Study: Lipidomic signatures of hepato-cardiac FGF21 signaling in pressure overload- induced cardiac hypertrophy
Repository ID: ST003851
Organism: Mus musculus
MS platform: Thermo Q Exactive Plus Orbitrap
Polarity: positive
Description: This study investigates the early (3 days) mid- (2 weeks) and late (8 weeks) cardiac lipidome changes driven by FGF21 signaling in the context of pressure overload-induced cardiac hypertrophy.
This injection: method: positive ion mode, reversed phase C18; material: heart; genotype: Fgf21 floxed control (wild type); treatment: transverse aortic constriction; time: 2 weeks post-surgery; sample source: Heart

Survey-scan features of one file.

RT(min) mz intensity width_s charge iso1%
4.09 498.4521 1.1e5 12 1 38
4.10 784.4915 1.8e5 7 1 53
4.10 838.5599 1.5e5 9 1 51
4.10 760.5280 1.2e5 8 1 53
4.11 336.2595 7.5e5 5 3 66
4.11 823.5683 8.0e4 20 1 75
4.14 624.5412 1.7e5 5 1 37
4.14 801.5527 1.1e5 5 - -
4.15 470.4720 7.1e4 4 - -
4.16 186.0580 7.2e5 238 - -
4.16 424.3336 1.6e5 4 - -
4.16 195.1226 1.4e5 7 - -
4.18 337.2730 1.2e6 6 1 24
4.18 788.5440 5.3e5 6 1 43
4.18 793.4995 3.0e5 6 1 44
4.18 882.5283 2.5e5 9 1 56
4.18 771.5176 1.6e5 6 1 45
4.18 815.4813 8.9e4 6 1 55
4.18 816.5753 8.6e4 6 1 49
4.18 753.5070 8.1e4 6 1 46
4.18 830.5901 8.0e4 5 - -
4.19 766.4812 2.8e5 6 1 50
4.20 536.4889 6.1e5 4 1 31
4.23 776.5808 1.4e5 6 1 46
4.24 768.4968 1.0e5 5 1 53
4.24 774.5645 8.3e4 15 1 47
4.25 802.5385 1.3e6 7 1 47
4.25 712.5280 7.5e4 4 - -
4.27 852.5539 1.8e6 6 1 55
4.27 874.5363 1.1e5 7 1 51
4.28 496.4724 2.3e5 5 1 29
4.28 868.5851 9.8e4 7 1 59
4.29 806.5698 1.5e5 41 1 52
4.29 195.1226 1.4e5 8 - -
4.29 796.5489 1.3e5 7 1 50
4.31 778.5384 6.0e5 9 1 46
4.32 354.2998 1.9e6 5 2 47
4.32 707.5937 1.7e6 5 1 43
4.32 412.8072 1.8e5 5 - -
4.34 832.5121 1.8e5 12 1 50
4.35 1006.7663 1.3e6 5 1 62
4.35 336.2594 2.7e5 6 3 68
4.35 608.4646 9.9e4 8 - -
4.37 623.5033 1.9e5 5 1 43
4.37 900.5593 1.6e5 5 1 53
4.37 597.4875 9.2e4 5 1 42
4.37 905.5146 7.7e4 5 - -
4.38 736.5276 1.1e5 15 1 51
4.38 850.5954 7.6e4 12 1 50
4.40 752.5224 1.4e5 10 1 46
4.41 340.3203 4.1e5 5 1 20
4.41 866.5904 1.4e5 22 1 48
4.42 787.5955 1.9e5 5 1 46
4.42 691.5381 9.8e4 6 1 45
4.42 284.2063 8.1e4 137 - -
4.42 848.5792 7.0e4 10 1 78
4.43 195.1225 1.4e5 6 - -
4.43 580.5141 1.3e5 5 - -
4.43 766.5380 8.7e4 6 1 50
4.43 858.5276 7.0e4 14 - -
4.45 823.6046 1.2e6 5 1 45
4.45 412.3054 6.2e5 5 2 46
4.45 424.4872 3.6e5 125 - -
4.45 693.5411 3.5e5 5 1 42
4.45 420.2952 7.5e4 136 - -
4.45 814.5592 7.0e4 5 1 50
4.46 514.5343 5.4e5 8 1 35
4.46 692.4649 1.5e5 6 1 41
4.46 935.5128 7.5e4 8 - -
4.47 850.5350 7.6e5 7 1 49
4.47 776.2324 4.8e5 5 1 68
4.47 803.2435 1.2e5 5 1 60
4.47 742.4809 9.2e4 6 1 43
4.47 804.2637 7.1e4 3 1 79
4.50 810.5073 6.0e5 5 1 49
4.50 618.4648 3.1e5 5 1 38
4.50 599.5036 3.1e5 5 1 40
4.50 876.5591 2.1e5 5 1 47
4.50 632.4803 1.6e5 5 1 45
4.50 760.4915 1.2e5 10 1 47
4.50 859.5321 1.0e5 7 1 56
4.50 881.5148 9.3e4 6 - -
4.50 475.2972 8.5e4 4 - -
4.50 832.4887 7.0e4 6 - -
4.51 728.5227 2.9e5 10 1 46
4.55 522.4647 1.2e6 5 1 32
4.55 536.4804 8.1e5 5 1 32
4.55 838.5594 4.8e5 7 1 54
4.55 435.3596 4.5e5 5 1 24
4.55 492.4622 4.0e5 6 1 30
4.55 494.4332 1.6e5 5 - -
4.55 480.4176 1.5e5 5 - -
4.55 562.5407 8.6e4 4 - -
4.56 339.2888 4.1e5 7 1 24
4.56 385.2734 3.0e5 6 1 26
4.56 843.5149 1.6e5 6 1 50
4.56 821.5338 9.5e4 6 1 45
4.58 752.5384 2.9e5 6 1 52
4.58 766.5541 1.4e5 6 1 51
4.58 723.4865 1.4e5 5 1 43
4.58 710.4914 1.3e5 4 1 49
4.58 724.5070 9.5e4 6 - -
4.58 647.4229 8.1e4 4 - -
4.61 717.5546 4.2e5 6 1 40
4.61 806.5344 7.7e4 8 1 42
4.64 608.4654 1.3e6 9 1 34
4.64 525.4993 6.7e5 6 1 34
4.64 438.3939 4.8e5 6 1 31
4.64 539.5149 3.6e5 5 1 34
4.64 483.4521 1.9e5 6 1 31
4.64 497.4676 1.4e5 5 - -
4.64 630.4470 9.3e4 9 - -
4.66 740.5229 9.0e4 10 1 50
4.69 933.6319 3.3e5 8 1 58
4.69 863.5548 2.6e5 8 1 49
4.69 796.5487 2.1e5 8 1 49
4.69 947.6478 1.8e5 7 1 61
4.69 647.5031 1.8e5 8 1 46
4.69 868.5100 9.0e4 8 1 55
4.69 846.5277 8.7e4 8 1 69
4.70 830.4701 1.7e5 7 1 50
4.70 905.6010 1.4e5 7 1 64
4.70 195.1226 1.4e5 18 - -
4.70 891.5851 1.2e5 6 1 59
4.71 900.5531 9.3e5 12 1 59
4.71 808.4883 8.1e5 7 1 52
4.71 762.5435 4.3e5 24 1 52
4.71 512.4669 3.8e5 11 1 34
4.71 936.6215 2.5e5 6 1 60
4.71 776.5205 1.9e5 10 1 45
4.71 760.5274 1.1e5 9 1 49
4.71 916.5242 1.1e5 5 1 56
4.71 362.2531 1.0e5 110 - -
4.71 873.6119 8.4e4 6 1 75
4.71 170.0963 7.0e4 271 - -
4.73 894.5994 1.2e6 6 1 62
4.73 816.5530 6.1e5 8 1 54
4.73 427.3775 4.4e5 5 1 27
4.73 472.4354 3.8e5 5 1 25
4.73 788.5581 2.8e5 20 1 63
4.73 486.4510 2.7e5 5 1 25
4.73 444.4040 1.4e5 5 - -
4.73 514.4826 1.4e5 5 - -
4.73 916.5817 1.3e5 6 1 58
4.73 746.5121 1.0e5 6 - -
4.73 528.4982 9.6e4 5 - -
4.73 716.5221 9.3e4 8 1 45
4.73 985.5280 7.7e4 8 - -
4.75 376.3125 1.2e6 6 2 47
4.75 429.3720 5.5e5 5 1 35
4.77 826.5350 6.4e5 8 1 53
4.77 862.6066 1.6e5 8 1 49
4.77 808.5844 1.4e5 9 1 64
4.77 794.5693 1.2e5 10 1 53
4.77 876.5509 8.5e4 7 1 42
4.79 675.5435 1.6e6 7 1 39
4.79 854.5689 1.5e6 7 1 54
4.79 850.5742 3.3e5 9 1 54
4.79 425.4905 1.1e5 122 - -
4.79 418.2797 1.1e5 183 - -
4.80 697.5251 1.5e5 7 1 42
4.80 772.5486 1.1e5 6 1 44
4.80 736.4909 8.7e4 6 - -
4.82 623.4631 1.3e6 6 2 76
4.82 623.5031 1.0e6 5 1 43
4.82 415.9769 5.6e5 6 3 82
4.82 905.5140 2.6e5 6 1 58
4.82 1245.9177 2.6e5 6 1 79
4.82 928.5899 7.3e4 5 - -
4.84 790.5375 9.6e5 7 1 52
4.84 883.5322 2.7e5 5 1 49
4.84 707.5562 1.6e5 5 1 52
4.84 376.2689 7.9e4 137 - -
4.85 830.5689 9.3e5 9 1 53
4.86 800.5191 9.3e5 7 1 47
4.88 836.5904 2.4e5 9 1 54
4.88 599.5029 2.0e5 8 1 46
4.88 885.4973 8.6e4 7 1 49
4.88 816.4939 8.0e4 8 - -
4.89 788.5420 1.7e5 9 1 47
4.89 195.1224 1.6e5 4 - -
4.89 513.8428 1.2e5 194 - -
4.93 779.5269 7.8e5 3 - -
4.93 834.6003 8.6e4 87 1 55
4.94 812.5577 9.9e5 8 1 55
4.94 678.5065 3.3e5 9 1 43
4.94 732.5322 1.7e5 7 1 42
4.94 887.5127 1.5e5 6 1 59
4.94 870.5219 9.3e4 8 - -
4.94 883.4771 8.8e4 7 1 49
4.96 430.6523 1.0e6 7 3 79
4.96 1289.9432 5.6e5 7 1 85
4.96 818.5090 2.1e5 8 1 45
4.96 649.5185 1.8e5 7 1 56
4.96 926.5745 1.5e5 6 1 60
4.96 787.5356 1.0e5 5 - -
4.97 838.6063 9.1e5 8 1 45
4.97 468.4038 3.3e5 6 1 39
4.97 323.2408 9.0e4 6 - -
4.98 723.5405 9.3e5 7 1 43
